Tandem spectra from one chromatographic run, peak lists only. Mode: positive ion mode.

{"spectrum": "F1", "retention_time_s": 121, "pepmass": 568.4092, "peaks": [[104.108,23],[184.073,111],[492.346,76],[510.358,999],[568.412,150]]}

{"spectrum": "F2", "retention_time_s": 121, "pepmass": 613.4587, "peaks": [[104.107,110],[176.118,6],[335.128,92],[510.350,11],[511.350,17],[511.371,18],[512.362,22],[524.368,9],[611.503,15],[613.457,999]]}

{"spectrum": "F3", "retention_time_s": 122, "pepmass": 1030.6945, "peaks": [[473.262,6],[510.355,51],[524.367,8],[532.336,35],[938.570,11],[1019.710,119],[1020.721,10],[1030.690,999]]}

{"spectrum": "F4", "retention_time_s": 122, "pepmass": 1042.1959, "peaks": [[104.106,26],[327.293,12],[473.268,269],[474.272,68],[511.357,14],[524.372,18],[532.339,999],[533.341,414],[614.458,11],[1039.345,13],[1039.386,13],[1042.188,394]]}

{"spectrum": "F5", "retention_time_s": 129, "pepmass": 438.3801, "peaks": [[89.060,74],[133.085,105],[155.013,60],[239.149,675],[266.284,338],[284.296,129],[364.273,82],[378.130,59],[420.281,66],[420.294,102],[421.263,90],[421.312,53],[421.355,602],[438.382,999]]}

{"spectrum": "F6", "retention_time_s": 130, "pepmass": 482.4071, "peaks": [[89.062,29],[133.085,72],[177.107,80],[207.035,32],[281.055,53],[282.054,69],[283.049,55],[283.176,276],[299.085,70],[357.073,57],[373.096,30],[465.269,27],[465.384,435],[482.409,999]]}

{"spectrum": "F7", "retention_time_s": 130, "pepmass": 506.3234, "peaks": [[104.111,33],[147.021,69],[175.014,49],[184.075,73],[228.268,332],[321.033,346],[343.218,36],[365.300,38],[365.310,70],[377.093,732],[433.149,420],[445.213,52],[488.309,43],[489.217,999]]}

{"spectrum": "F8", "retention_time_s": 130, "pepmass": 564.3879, "peaks": [[268.291,36],[286.310,116],[347.212,21],[441.215,234],[442.210,88],[443.199,23],[443.213,35],[443.229,29],[502.263,237],[504.270,233],[506.368,119],[547.321,26],[547.368,65],[564.392,999]]}

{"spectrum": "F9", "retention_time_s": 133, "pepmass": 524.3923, "peaks": [[86.097,20],[125.000,32],[184.072,999],[198.088,13],[339.291,20],[463.202,24],[506.363,88]]}

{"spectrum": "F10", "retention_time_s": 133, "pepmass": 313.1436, "peaks": [[91.054,761],[121.026,36],[149.023,999],[177.160,22],[205.085,330],[212.168,24],[239.076,50],[263.195,20],[277.217,20],[282.293,21],[295.195,628],[295.249,21],[296.285,21],[313.147,501]]}

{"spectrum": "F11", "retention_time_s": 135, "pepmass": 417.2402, "peaks": [[59.063,23],[149.020,28],[296.196,50],[297.200,146],[297.291,19],[335.126,123],[336.320,21],[353.332,44],[354.328,21],[357.208,50],[399.286,21],[399.304,49],[400.314,17],[417.236,999]]}

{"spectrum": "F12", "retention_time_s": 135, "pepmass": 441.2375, "peaks": [[59.064,535],[279.214,257],[280.220,754],[301.210,266],[339.238,622],[340.232,227],[381.160,240],[381.197,999],[381.261,420],[382.302,240],[383.300,301],[400.300,676],[423.308,253],[423.353,421]]}

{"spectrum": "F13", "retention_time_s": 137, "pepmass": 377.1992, "peaks": [[59.061,23],[149.101,24],[195.125,21],[217.048,145],[256.964,316],[261.035,83],[261.057,75],[279.062,33],[295.193,701],[317.188,120],[324.232,18],[336.224,96],[359.300,38],[377.197,999]]}

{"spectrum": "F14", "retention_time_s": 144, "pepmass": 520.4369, "peaks": [[205.091,10],[242.285,999],[279.088,31],[279.157,17],[459.207,14],[520.439,261]]}

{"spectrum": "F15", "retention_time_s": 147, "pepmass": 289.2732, "peaks": [[107.047,441],[121.029,196],[121.063,62],[135.077,848],[149.058,90],[149.094,92],[163.111,999],[177.125,200],[191.108,104],[218.174,83],[228.147,113],[254.221,120],[272.154,155],[272.230,309]]}

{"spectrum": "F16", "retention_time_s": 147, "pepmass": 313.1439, "peaks": [[57.073,22],[65.040,30],[91.055,758],[121.030,22],[149.022,999],[205.087,313],[229.161,44],[239.072,25],[245.228,26],[267.286,34],[281.247,41],[295.303,78],[296.265,21],[313.144,526]]}

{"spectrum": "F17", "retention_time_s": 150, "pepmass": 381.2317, "peaks": [[102.127,38],[103.129,21],[289.264,10],[320.179,21],[321.210,999],[322.208,34],[339.217,23]]}

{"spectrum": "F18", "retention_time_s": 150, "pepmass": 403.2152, "peaks": [[59.064,7],[125.112,7],[137.056,15],[174.972,12],[301.131,22],[321.209,350],[329.166,11],[339.225,26],[343.194,20],[343.207,70],[362.236,24],[385.338,18],[386.339,18],[403.215,999]]}

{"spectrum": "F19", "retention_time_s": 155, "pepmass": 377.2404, "peaks": [[59.064,63],[98.972,51],[149.021,110],[160.988,39],[217.055,159],[230.247,31],[256.967,738],[257.005,33],[261.042,268],[268.267,50],[294.198,18],[317.023,110],[336.186,360],[377.243,999]]}

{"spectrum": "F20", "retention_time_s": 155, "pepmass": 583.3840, "peaks": [[163.113,10],[219.176,787],[270.284,80],[271.276,25],[271.286,8],[271.325,25],[301.132,35],[479.227,11],[479.252,17],[523.225,12],[523.279,47],[566.237,36],[583.386,999]]}

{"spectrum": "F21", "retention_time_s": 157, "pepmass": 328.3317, "peaks": [[59.062,863],[59.083,13],[149.130,21],[239.235,15],[252.047,27],[270.281,142],[280.299,95],[292.299,85],[293.219,13],[310.311,652],[311.174,10],[311.222,19],[311.291,99],[328.331,999]]}

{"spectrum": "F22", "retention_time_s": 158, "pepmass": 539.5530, "peaks": [[184.073,104],[185.077,31],[261.103,22],[261.118,17],[270.280,999],[270.308,16],[270.316,42],[479.168,23],[479.199,97],[479.269,20],[481.251,17],[503.468,336],[521.382,14],[539.551,260]]}

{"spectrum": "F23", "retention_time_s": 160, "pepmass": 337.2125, "peaks": [[59.063,999],[59.089,22],[279.096,41],[337.215,733]]}

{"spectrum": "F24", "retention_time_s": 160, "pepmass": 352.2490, "peaks": [[59.061,22],[74.097,999],[175.155,57],[279.083,48],[279.101,190],[317.284,25],[334.338,182],[335.201,52],[335.295,235]]}

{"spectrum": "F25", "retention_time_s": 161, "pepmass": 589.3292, "peaks": [[59.062,164],[529.011,11],[545.249,11],[545.300,45],[589.329,999]]}

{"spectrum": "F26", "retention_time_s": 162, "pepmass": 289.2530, "peaks": [[59.060,28],[77.041,25],[107.050,356],[111.048,23],[135.080,409],[138.139,17],[163.110,999],[164.066,28],[191.143,10],[205.157,62],[226.172,11],[254.230,12],[272.231,24],[289.255,515]]}

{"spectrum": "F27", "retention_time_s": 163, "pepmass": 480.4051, "peaks": [[85.030,10],[88.116,21],[109.102,11],[167.993,82],[207.026,15],[299.073,12],[339.277,29],[339.291,45],[462.247,128],[463.285,8],[463.341,30],[463.392,34],[480.404,999]]}

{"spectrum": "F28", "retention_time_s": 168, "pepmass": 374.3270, "peaks": [[81.071,30],[95.086,39],[121.101,83],[135.116,89],[149.133,59],[151.154,30],[177.163,45],[247.243,225],[265.252,590],[283.262,105],[326.342,51],[339.289,976],[357.301,999],[357.349,39]]}

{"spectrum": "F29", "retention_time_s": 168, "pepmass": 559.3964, "peaks": [[59.059,16],[59.067,82],[281.306,81],[499.242,92],[501.356,92],[559.402,999]]}

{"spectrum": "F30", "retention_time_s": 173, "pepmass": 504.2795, "peaks": [[140.151,10],[161.961,24],[256.298,52],[364.854,116],[365.352,55],[391.348,28],[443.229,320],[443.257,12],[461.224,8],[461.242,43],[469.357,80],[504.282,999]]}

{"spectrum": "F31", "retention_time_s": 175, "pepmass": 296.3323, "peaks": [[121.028,25],[149.023,999],[205.086,179],[279.160,183],[296.330,67]]}

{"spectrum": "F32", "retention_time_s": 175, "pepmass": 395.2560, "peaks": [[88.110,53],[117.097,25],[140.141,23],[294.178,40],[335.229,118],[337.185,32],[354.250,33],[363.283,34],[377.140,80],[377.329,34],[377.353,38],[378.262,228],[378.338,80],[395.260,999]]}

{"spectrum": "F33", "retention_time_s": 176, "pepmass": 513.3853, "peaks": [[59.068,115],[89.061,170],[133.092,125],[221.133,134],[229.170,109],[240.232,620],[240.249,140],[255.128,115],[256.296,452],[257.306,241],[451.240,230],[453.229,589],[496.386,201],[504.873,999]]}

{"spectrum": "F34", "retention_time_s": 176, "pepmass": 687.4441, "peaks": [[121.061,20],[150.030,20],[256.295,56],[291.235,80],[296.335,20],[297.340,33],[317.249,27],[391.277,57],[392.272,38],[392.302,80],[409.238,42],[428.251,19],[678.932,804],[687.445,999]]}

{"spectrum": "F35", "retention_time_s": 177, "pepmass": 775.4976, "peaks": [[121.065,23],[133.083,18],[247.206,32],[257.295,18],[291.232,39],[339.315,26],[660.630,29],[703.927,19],[715.262,17],[715.436,17],[741.454,17],[766.985,707],[767.477,22],[775.499,999]]}

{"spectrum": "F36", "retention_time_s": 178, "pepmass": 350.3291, "peaks": [[59.061,333],[71.087,82],[88.112,103],[98.981,73],[196.138,85],[225.105,73],[256.303,999],[314.249,65],[315.191,482],[315.939,86],[332.287,89],[332.936,89],[333.298,337],[350.326,345]]}

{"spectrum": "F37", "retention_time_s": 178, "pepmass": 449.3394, "peaks": [[59.062,423],[59.085,6],[88.112,6],[171.067,10],[256.285,12],[257.297,8],[257.315,16],[301.140,13],[355.372,14],[405.035,20],[414.357,19],[431.275,16],[431.411,21],[449.337,999]]}

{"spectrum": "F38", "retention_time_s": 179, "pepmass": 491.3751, "peaks": [[59.061,74],[101.119,40],[306.129,69],[362.188,53],[362.217,56],[391.243,47],[418.251,117],[448.286,146],[474.281,90],[474.301,56],[474.317,159],[474.332,151],[482.866,78],[491.371,999]]}

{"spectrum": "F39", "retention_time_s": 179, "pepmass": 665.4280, "peaks": [[133.087,22],[165.094,36],[247.203,27],[256.295,25],[257.300,40],[279.168,59],[497.276,19],[545.184,20],[593.851,44],[593.863,17],[597.277,21],[609.404,21],[656.917,999],[665.432,902]]}

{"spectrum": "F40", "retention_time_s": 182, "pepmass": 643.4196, "peaks": [[71.090,22],[165.088,29],[209.114,26],[256.299,123],[257.303,97],[258.317,28],[291.227,44],[365.132,53],[563.323,56],[571.834,86],[634.905,999],[635.383,27],[635.411,28],[643.417,818]]}

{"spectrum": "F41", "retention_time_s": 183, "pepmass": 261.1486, "peaks": [[98.974,999],[99.980,222],[140.004,526],[160.036,70],[201.058,236],[220.059,330],[244.096,260]]}

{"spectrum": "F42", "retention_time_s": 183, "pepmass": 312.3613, "peaks": [[57.078,16],[60.086,8],[81.073,12],[91.056,50],[165.090,18],[183.100,22],[183.169,15],[267.269,34],[277.147,14],[294.281,19],[295.185,98],[295.212,65],[295.278,19],[312.362,999]]}

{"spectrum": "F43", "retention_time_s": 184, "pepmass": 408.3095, "peaks": [[81.020,43],[149.022,967],[167.030,98],[178.115,57],[195.124,134],[221.177,343],[250.178,497],[266.173,224],[279.154,214],[314.348,50],[391.282,999],[391.348,197],[406.294,86],[408.315,736]]}

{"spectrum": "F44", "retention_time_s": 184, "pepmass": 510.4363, "peaks": [[89.061,75],[104.108,60],[133.087,42],[167.983,47],[184.073,195],[283.171,82],[449.230,29],[449.252,48],[452.429,29],[467.250,39],[492.349,195],[493.405,470],[493.430,123],[510.438,999]]}

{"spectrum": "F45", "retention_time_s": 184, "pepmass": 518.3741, "peaks": [[88.112,35],[159.064,308],[311.279,50],[381.305,506],[388.284,74],[388.313,314],[399.273,84],[441.314,59],[441.330,158],[441.359,39],[483.357,62],[500.365,105],[501.357,315],[518.369,999]]}

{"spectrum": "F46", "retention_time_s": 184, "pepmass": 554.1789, "peaks": [[207.030,212],[223.063,390],[256.303,122],[266.996,227],[281.054,313],[297.084,252],[311.301,67],[341.001,47],[355.068,746],[371.081,238],[371.107,999],[429.088,79],[491.952,56],[537.171,117]]}

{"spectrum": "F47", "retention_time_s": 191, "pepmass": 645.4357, "peaks": [[301.083,14],[301.142,999],[367.281,117],[645.432,302]]}

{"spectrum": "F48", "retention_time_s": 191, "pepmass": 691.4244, "peaks": [[191.148,13],[301.141,313],[345.211,12],[346.218,20],[347.219,17],[367.282,40],[385.232,16],[413.265,999],[413.315,13],[576.502,13],[576.525,37],[673.151,10],[674.410,24],[691.423,630]]}

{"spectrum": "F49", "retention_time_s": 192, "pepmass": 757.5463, "peaks": [[301.141,10],[367.291,17],[413.267,999],[603.515,12],[603.561,15],[695.503,26],[697.532,11],[697.618,11],[698.487,11],[757.549,468]]}

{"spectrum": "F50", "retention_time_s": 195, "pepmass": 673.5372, "peaks": [[282.319,34],[283.316,10],[328.193,25],[329.240,999],[367.281,189],[389.264,55],[399.243,21],[468.372,26],[638.476,40],[664.965,27],[673.536,775]]}

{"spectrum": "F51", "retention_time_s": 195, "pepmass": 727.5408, "peaks": [[301.137,12],[309.208,116],[323.223,46],[327.226,25],[383.254,77],[441.851,10],[443.266,233],[607.488,12],[607.510,23],[653.504,12],[667.517,999],[685.521,11],[727.537,141]]}

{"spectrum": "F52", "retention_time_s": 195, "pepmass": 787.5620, "peaks": [[309.210,185],[383.233,32],[383.253,68],[401.253,83],[443.266,772],[503.184,11],[503.202,15],[635.508,56],[653.493,82],[667.526,24],[727.505,103],[727.545,296],[728.516,18],[787.564,999]]}

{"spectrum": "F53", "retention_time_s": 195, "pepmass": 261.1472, "peaks": [[98.974,999],[98.983,255],[139.999,364],[141.009,305],[146.093,62],[147.105,374],[152.115,127],[159.000,388],[159.036,194],[160.002,390],[174.138,203],[220.107,305]]}

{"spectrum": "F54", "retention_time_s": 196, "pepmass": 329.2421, "peaks": [[57.074,21],[59.061,35],[98.984,106],[135.083,27],[174.993,52],[176.989,23],[250.991,37],[269.197,29],[271.265,29],[311.318,64],[311.352,72],[312.301,97],[312.332,38],[329.245,999]]}

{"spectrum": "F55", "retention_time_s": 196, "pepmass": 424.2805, "peaks": [[58.065,36],[59.066,35],[140.143,108],[141.145,70],[323.229,999],[324.231,38],[336.332,35],[341.238,85],[364.253,51],[366.338,59],[383.249,224],[383.287,94],[407.340,120],[407.376,39]]}

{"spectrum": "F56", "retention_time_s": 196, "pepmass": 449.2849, "peaks": [[59.062,999],[104.989,28],[171.150,13],[367.284,322],[389.246,25],[389.263,58],[389.282,15],[431.350,11],[449.288,123]]}

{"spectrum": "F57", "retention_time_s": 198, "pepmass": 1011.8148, "peaks": [[309.208,55],[667.512,999],[667.549,432],[727.546,564],[924.605,286],[951.996,387]]}

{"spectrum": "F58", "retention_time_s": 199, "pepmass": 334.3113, "peaks": [[57.071,73],[67.057,69],[75.046,70],[81.069,40],[93.066,43],[107.069,38],[135.117,39],[215.119,41],[276.175,56],[293.067,38],[317.183,157],[317.199,40],[317.256,60],[317.298,999]]}

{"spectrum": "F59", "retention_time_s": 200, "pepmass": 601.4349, "peaks": [[59.062,20],[413.278,37],[413.325,51],[426.335,27],[454.356,21],[467.196,29],[481.223,29],[525.388,37],[541.170,111],[541.240,53],[541.263,35],[541.325,50],[543.388,42],[601.441,999]]}

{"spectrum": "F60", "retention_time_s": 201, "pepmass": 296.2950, "peaks": [[121.028,31],[149.023,999],[205.085,186],[279.160,200],[296.293,202]]}

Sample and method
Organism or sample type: Mus musculus
Strain: C57BL/6
Time: 16 weeks of age
Material: dorsal root ganglia
Treatment: control diet
Project: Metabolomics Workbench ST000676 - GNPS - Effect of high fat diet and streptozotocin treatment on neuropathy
